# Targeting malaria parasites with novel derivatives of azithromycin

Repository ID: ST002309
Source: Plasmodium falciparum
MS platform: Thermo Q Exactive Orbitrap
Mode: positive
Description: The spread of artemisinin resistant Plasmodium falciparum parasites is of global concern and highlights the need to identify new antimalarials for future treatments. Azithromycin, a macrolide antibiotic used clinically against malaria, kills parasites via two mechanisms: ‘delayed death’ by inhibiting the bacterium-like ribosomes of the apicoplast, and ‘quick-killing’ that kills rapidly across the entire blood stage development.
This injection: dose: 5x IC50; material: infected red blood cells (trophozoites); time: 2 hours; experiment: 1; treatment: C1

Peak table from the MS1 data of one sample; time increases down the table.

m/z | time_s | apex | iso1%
747.830 | 751 | 1.8e5 | 15
873.802 | 751 | 1.6e5 | -
243.109 | 751 | 1.5e5 | -
218.113 | 751 | 8.9e4 | -
780.800 | 751 | 5.3e4 | -
322.187 | 751 | 5.3e4 | -
528.856 | 751 | 4.9e4 | -
717.330 | 751 | 4.6e4 | -
464.333 | 751 | 4.6e4 | -
928.754 | 751 | 3.7e4 | -
252.144 | 751 | 2.8e4 | -
212.136 | 752 | 4.0e4 | -
212.176 | 752 | 3.5e4 | -
580.367 | 752 | 2.5e4 | -
340.425 | 752 | 2.5e4 | -
592.833 | 753 | 4.1e4 | -
706.341 | 753 | 4.0e4 | -
1273.707 | 753 | 3.3e4 | -
990.755 | 754 | 7.9e4 | -
256.081 | 754 | 7.9e4 | -
212.122 | 754 | 5.2e4 | -
517.865 | 754 | 4.9e4 | -
433.883 | 754 | 4.1e4 | -
636.792 | 754 | 2.8e4 | -
328.126 | 754 | 8.9e4 | 40
506.874 | 754 | 6.8e4 | -
948.766 | 754 | 6.3e4 | -
612.836 | 754 | 5.3e4 | -
475.873 | 754 | 5.3e4 | -
1032.094 | 754 | 3.8e4 | -
948.105 | 754 | 3.6e4 | -
453.892 | 754 | 3.1e4 | -
224.100 | 754 | 2.5e4 | -
727.819 | 755 | 1.0e5 | -
302.899 | 755 | 3.7e4 | -
663.848 | 756 | 1.6e5 | -
344.090 | 756 | 1.2e5 | -
801.813 | 756 | 4.5e4 | -
916.292 | 756 | 4.1e4 | -
227.130 | 756 | 3.0e4 | -
220.634 | 757 | 9.2e4 | -
212.129 | 757 | 8.0e4 | -
262.128 | 757 | 6.1e4 | -
340.204 | 757 | 5.9e4 | -
212.068 | 757 | 5.9e4 | -
462.349 | 757 | 5.6e4 | -
1042.266 | 757 | 3.9e4 | -
231.185 | 757 | 2.9e4 | -
674.837 | 758 | 1.7e5 | -
1158.722 | 758 | 4.0e4 | -
664.348 | 758 | 3.8e4 | -
215.129 | 758 | 3.1e4 | -
633.262 | 759 | 1.2e5 | 39
472.377 | 759 | 8.9e4 | -
456.352 | 759 | 6.6e4 | -
250.118 | 759 | 4.8e4 | -
301.150 | 759 | 4.6e4 | -
1095.247 | 759 | 4.0e4 | -
1004.096 | 759 | 4.0e4 | -
177.055 | 759 | 3.3e4 | -
162.112 | 760 | 8.0e4 | -
440.262 | 760 | 6.6e4 | -
227.199 | 760 | 5.3e4 | -
568.873 | 760 | 3.2e4 | -
790.821 | 761 | 3.2e4 | -
324.564 | 761 | 2.7e4 | -
760.583 | 762 | 3.5e4 | -
672.843 | 763 | 2.6e4 | -
474.103 | 764 | 7.3e4 | -
329.005 | 764 | 3.9e4 | -
422.891 | 764 | 3.9e4 | -
969.274 | 764 | 3.8e4 | 76
444.875 | 764 | 3.4e4 | -
1000.275 | 764 | 3.3e4 | -
495.883 | 765 | 8.2e4 | -
370.172 | 765 | 7.4e4 | -
215.094 | 765 | 5.9e4 | -
864.784 | 765 | 4.9e4 | -
360.891 | 765 | 4.8e4 | -
114.055 | 765 | 4.6e4 | -
212.135 | 765 | 4.4e4 | -
250.188 | 765 | 3.9e4 | -
313.143 | 765 | 3.3e4 | -
277.083 | 766 | 4.8e4 | -
146.117 | 766 | 4.1e4 | -
128.070 | 766 | 3.7e4 | -
389.180 | 767 | 3.9e4 | -
497.855 | 767 | 3.6e4 | -
304.248 | 767 | 3.2e4 | -
145.142 | 767 | 3.1e4 | -
226.045 | 767 | 2.8e4 | -
204.063 | 768 | 1.8e5 | -
165.055 | 768 | 1.3e5 | -
738.622 | 768 | 3.7e4 | -
247.057 | 768 | 3.6e4 | -
633.346 | 769 | 3.3e4 | -
765.375 | 769 | 2.7e4 | -
413.790 | 770 | 4.9e4 | -
136.076 | 771 | 4.9e4 | -
916.294 | 771 | 3.5e4 | -
675.338 | 771 | 3.2e4 | -
248.027 | 771 | 3.0e4 | -
682.517 | 772 | 4.3e4 | -
205.086 | 772 | 3.3e4 | -
130.123 | 772 | 3.2e4 | -
348.773 | 772 | 3.1e4 | -
227.138 | 773 | 3.5e4 | -
245.113 | 775 | 4.6e4 | -
927.287 | 775 | 4.3e4 | -
1178.727 | 775 | 3.8e4 | -
717.331 | 775 | 3.7e4 | -
435.332 | 775 | 3.5e4 | -
213.178 | 775 | 3.3e4 | -
212.016 | 775 | 3.3e4 | -
453.428 | 775 | 3.2e4 | -
277.179 | 775 | 3.1e4 | -
275.135 | 776 | 1.7e5 | -
537.875 | 776 | 9.3e4 | -
453.292 | 776 | 4.4e4 | -
455.257 | 776 | 3.7e4 | -
444.874 | 777 | 3.3e4 | -
252.144 | 777 | 3.3e4 | -
462.850 | 777 | 2.5e4 | -
706.340 | 777 | 2.5e4 | -
234.108 | 778 | 1.4e5 | -
596.217 | 778 | 6.9e4 | 26
183.065 | 778 | 4.7e4 | -
318.130 | 778 | 4.3e4 | -
614.810 | 778 | 3.9e4 | -
136.062 | 779 | 1.1e5 | -
407.110 | 779 | 1.1e5 | -
506.874 | 779 | 8.8e4 | -
362.241 | 779 | 6.5e4 | -
780.803 | 779 | 4.6e4 | -
464.335 | 779 | 3.6e4 | -
927.785 | 779 | 3.5e4 | -
581.836 | 779 | 3.3e4 | -
498.402 | 779 | 3.2e4 | -
1114.756 | 780 | 5.3e4 | -
193.068 | 781 | 1.4e5 | -
302.565 | 781 | 1.0e5 | -
340.302 | 781 | 9.5e4 | -
134.027 | 781 | 8.2e4 | -
393.864 | 781 | 7.8e4 | -
161.096 | 781 | 7.0e4 | -
116.107 | 781 | 3.7e4 | -
392.286 | 781 | 3.7e4 | -
231.185 | 781 | 3.4e4 | -
204.098 | 782 | 5.4e4 | -
212.122 | 782 | 4.9e4 | -
277.199 | 782 | 2.8e4 | -
241.154 | 782 | 2.7e4 | -
1063.748 | 782 | 2.6e4 | -
850.786 | 782 | 2.5e4 | -
313.143 | 782 | 2.5e4 | -
580.366 | 783 | 3.1e4 | -
303.167 | 784 | 4.8e4 | -
760.792 | 784 | 3.1e4 | -
131.118 | 784 | 3.0e4 | -
251.164 | 785 | 4.7e4 | -
190.107 | 785 | 4.4e4 | -
433.884 | 785 | 3.1e4 | -
223.634 | 786 | 8.3e4 | -
185.053 | 786 | 3.0e4 | -
326.281 | 787 | 2.9e4 | -
113.107 | 787 | 2.6e4 | -
280.162 | 789 | 3.8e4 | -
530.829 | 789 | 3.8e4 | -
265.085 | 789 | 3.1e4 | -
212.033 | 789 | 2.9e4 | -
643.417 | 789 | 2.5e4 | -
212.128 | 789 | 7.5e4 | -
212.067 | 789 | 5.8e4 | -
340.204 | 789 | 4.6e4 | -
592.802 | 789 | 4.5e4 | -
453.893 | 789 | 4.5e4 | -
801.311 | 789 | 4.2e4 | -
294.206 | 789 | 4.1e4 | -
163.071 | 789 | 4.0e4 | -
517.865 | 789 | 3.7e4 | -
345.078 | 789 | 3.5e4 | -
212.016 | 789 | 3.5e4 | -
177.091 | 789 | 3.4e4 | -
406.131 | 790 | 1.8e5 | 17
100.112 | 790 | 8.2e4 | -
384.150 | 790 | 8.2e4 | -
1114.757 | 790 | 3.8e4 | -
215.129 | 790 | 2.9e4 | -
146.165 | 791 | 1.3e5 | -
212.057 | 791 | 5.6e4 | -
738.622 | 791 | 3.2e4 | -
633.347 | 791 | 2.9e4 | -
187.144 | 791 | 2.6e4 | -
489.267 | 792 | 6.1e4 | -
413.790 | 792 | 6.1e4 | -
178.071 | 792 | 4.8e4 | -
760.583 | 792 | 3.5e4 | -
308.568 | 792 | 3.0e4 | -
193.142 | 792 | 3.0e4 | -
156.102 | 792 | 3.0e4 | -
